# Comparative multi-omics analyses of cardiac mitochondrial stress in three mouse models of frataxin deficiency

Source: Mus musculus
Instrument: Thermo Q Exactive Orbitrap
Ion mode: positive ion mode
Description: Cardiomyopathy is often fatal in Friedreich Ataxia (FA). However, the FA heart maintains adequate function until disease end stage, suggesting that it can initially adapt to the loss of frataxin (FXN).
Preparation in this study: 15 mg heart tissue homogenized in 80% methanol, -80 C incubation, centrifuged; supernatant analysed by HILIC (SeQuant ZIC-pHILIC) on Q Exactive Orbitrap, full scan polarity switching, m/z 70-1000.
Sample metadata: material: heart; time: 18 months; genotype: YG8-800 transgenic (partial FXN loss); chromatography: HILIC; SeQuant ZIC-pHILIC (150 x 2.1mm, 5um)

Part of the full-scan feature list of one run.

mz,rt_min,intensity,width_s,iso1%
392.104,7.30,5.6e4,13,-
136.021,7.30,5.5e4,93,-
532.162,7.30,4.3e4,9,-
108.080,7.30,4.1e4,33,-
433.081,7.30,3.9e4,13,-
324.090,7.30,3.8e4,14,-
354.077,7.30,3.6e4,13,-
221.092,7.30,3.1e4,11,-
333.166,7.30,3.0e4,18,-
255.090,7.30,2.8e4,9,-
559.150,7.32,2.7e5,9,24
264.081,7.32,2.2e5,13,14
202.107,7.32,1.1e5,10,-
184.096,7.32,5.1e4,11,-
178.072,7.32,4.9e4,13,-
207.080,7.32,4.7e4,17,-
72.081,7.32,4.2e4,11,-
575.124,7.32,3.4e4,6,-
270.084,7.32,2.9e4,10,-
480.175,7.32,2.6e4,11,-
187.107,7.32,2.6e4,11,-
280.055,7.32,2.5e4,8,-
166.107,7.32,2.4e4,14,-
230.140,7.34,1.2e5,83,15
423.134,7.34,1.2e5,9,-
138.055,7.34,1.0e5,6,-
199.001,7.34,8.7e4,71,-
311.126,7.34,7.2e4,11,-
333.108,7.34,4.1e4,8,-
181.064,7.34,3.9e4,9,-
229.139,7.34,3.2e4,13,-
191.164,7.34,2.7e4,8,-
171.138,7.34,2.7e4,6,-
483.191,7.34,2.6e4,5,-
258.073,7.34,2.5e4,5,-
133.072,7.36,1.7e5,10,-
327.140,7.36,1.2e5,10,-
248.169,7.36,7.6e4,67,-
227.138,7.36,5.3e4,45,-
283.113,7.36,4.5e4,11,-
126.066,7.36,3.6e4,86,-
127.050,7.36,3.2e4,85,-
196.080,7.36,3.1e4,6,-
348.069,7.36,2.6e4,20,-
130.122,7.36,2.5e4,72,-
83.057,7.36,2.5e4,13,-
171.028,7.38,1.9e5,10,-
332.163,7.38,1.8e5,20,-
156.051,7.38,5.9e4,10,-
173.128,7.38,4.6e4,10,-
249.147,7.40,1.7e5,10,-
85.028,7.40,1.0e5,13,-
231.160,7.40,9.9e4,24,-
277.100,7.40,6.1e4,13,-
186.148,7.40,5.1e4,11,-
267.008,7.40,5.0e4,11,-
189.075,7.40,4.7e4,8,-
684.202,7.40,3.4e4,21,-
83.063,7.40,3.1e4,12,-
226.144,7.40,3.0e4,38,-
174.149,7.40,2.8e4,19,-
270.130,7.42,1.7e5,12,14
186.123,7.42,1.2e5,76,20
176.066,7.42,1.0e5,9,-
127.086,7.42,8.1e4,40,-
255.118,7.42,6.7e4,10,-
318.077,7.42,4.9e4,12,-
236.073,7.42,3.7e4,17,-
251.184,7.42,3.1e4,85,-
152.090,7.42,2.6e4,19,-
274.143,7.42,2.4e4,19,-
221.111,7.44,4.2e4,51,-
200.996,7.44,3.8e4,53,-
83.058,7.44,2.5e4,20,-
195.088,7.44,2.5e4,68,-
146.019,7.47,6.9e4,59,-
84.044,7.47,4.5e4,93,-
316.079,7.49,5.8e4,28,-
186.995,7.49,3.9e4,64,-
151.086,7.53,3.2e5,19,-
130.050,7.53,9.1e4,12,-
206.040,7.53,7.7e4,9,-
212.104,7.53,4.7e4,10,-
176.120,7.53,3.0e4,5,-
176.122,7.53,2.7e4,5,-
234.982,7.53,2.6e4,51,-
262.981,7.55,3.4e4,26,-
286.996,7.55,2.8e4,17,-
217.097,7.55,2.4e4,16,-
104.992,7.58,1.8e5,101,-
168.946,7.58,4.7e4,25,-
191.139,7.58,3.1e4,11,-
123.079,7.58,2.9e4,85,-
248.004,7.58,2.6e4,37,-
187.057,7.58,2.6e4,9,-
150.112,7.60,5.8e4,12,-
174.112,7.60,5.7e4,12,-
135.091,7.60,4.2e4,29,-
211.996,7.62,7.0e4,11,-
216.078,7.64,3.1e4,21,-
166.086,7.66,3.5e5,12,10
207.081,7.71,3.6e4,18,-
196.108,7.73,2.0e5,17,9
160.037,7.73,1.5e5,10,-
176.011,7.73,4.4e4,10,-
144.080,7.73,3.9e4,13,-
138.060,7.73,2.9e4,13,-
103.123,7.73,2.8e4,20,-
208.133,7.73,2.6e4,44,-
113.107,7.75,2.2e5,14,7
249.060,7.75,1.1e5,12,11
146.060,7.75,7.5e4,13,-
150.054,7.75,5.8e4,17,-
118.065,7.75,3.3e4,18,-
326.083,7.75,2.5e4,13,-
292.175,7.77,3.2e4,8,-
348.078,7.77,2.8e4,13,-
282.119,7.79,2.7e5,12,12
282.048,7.79,1.4e5,9,-
302.145,7.79,1.3e5,9,10
159.091,7.79,1.3e5,13,-
487.177,7.79,3.6e4,8,-
146.117,7.79,3.3e4,13,-
239.102,7.79,3.2e4,68,-
477.162,7.79,2.6e4,8,-
194.022,7.82,1.8e5,10,-
104.053,7.82,1.4e5,10,-
254.030,7.82,8.4e4,12,16
232.048,7.82,7.9e4,10,-
336.033,7.82,4.2e4,10,-
276.025,7.82,2.9e4,10,-
365.127,7.82,2.9e4,10,-
151.058,7.82,2.8e4,9,-
262.068,7.82,2.6e4,9,-
220.118,7.84,2.4e5,10,10
138.091,7.84,2.2e5,18,9
158.117,7.84,3.4e4,16,-
148.133,7.84,3.0e4,24,-
160.108,7.84,2.6e4,22,-
185.092,7.84,2.6e4,78,-
148.042,7.86,5.3e4,12,-
180.032,7.88,3.7e5,11,6
223.996,7.88,8.9e4,11,-
202.014,7.88,5.1e4,11,-
134.117,7.88,4.6e4,16,-
224.113,7.90,9.8e4,16,-
174.038,7.93,6.0e4,13,-
148.060,7.95,2.9e4,9,-
202.056,7.95,2.5e4,82,-
152.056,7.97,5.5e4,12,-
168.065,7.97,4.0e4,21,-
166.107,7.99,1.5e5,13,-
118.122,7.99,3.8e4,41,-
168.123,7.99,3.1e4,73,-
173.128,7.99,2.4e4,23,-
129.102,8.01,1.7e5,12,-
618.304,8.01,4.1e4,23,39
203.102,8.01,3.8e4,12,-
201.052,8.03,8.0e4,10,-
188.054,8.03,4.7e4,10,-
243.060,8.03,3.5e4,11,-
426.099,8.03,3.1e4,11,-
288.202,8.03,2.5e4,19,-
165.113,8.06,5.8e4,83,-
123.091,8.06,2.7e4,71,-
160.133,8.08,1.9e5,13,11
101.071,8.08,1.2e5,100,-
213.123,8.08,1.2e5,47,-
132.077,8.08,8.3e4,40,-
198.123,8.08,6.9e4,11,-
188.128,8.08,3.9e4,31,-
330.059,8.08,3.7e4,10,-
176.118,8.08,3.2e4,14,-
195.011,8.08,2.9e4,16,-
166.072,8.08,2.8e4,13,-
116.107,8.10,6.2e4,49,-
217.118,8.10,5.7e4,11,-
117.066,8.10,3.5e4,71,-
187.107,8.12,2.4e5,11,7
144.102,8.12,1.9e5,11,-
276.126,8.12,1.4e5,10,14
135.003,8.12,1.3e5,15,-
190.107,8.12,9.1e4,37,-
109.076,8.12,3.6e4,69,-
257.074,8.14,2.7e5,11,10
236.037,8.14,1.3e5,16,-
273.048,8.14,5.8e4,9,-
177.125,8.14,5.7e4,11,-
180.101,8.14,2.8e4,28,-
359.017,8.14,2.6e4,16,-
194.084,8.16,7.4e4,86,-
224.128,8.16,5.7e4,18,-
131.081,8.16,3.6e4,67,-
307.024,8.16,3.6e4,13,-
207.081,8.16,3.0e4,8,-
198.110,8.16,2.9e4,10,-
224.083,8.16,2.4e4,72,-
144.982,8.18,1.2e5,95,-
155.081,8.18,8.9e4,15,-
277.014,8.18,7.2e4,18,-
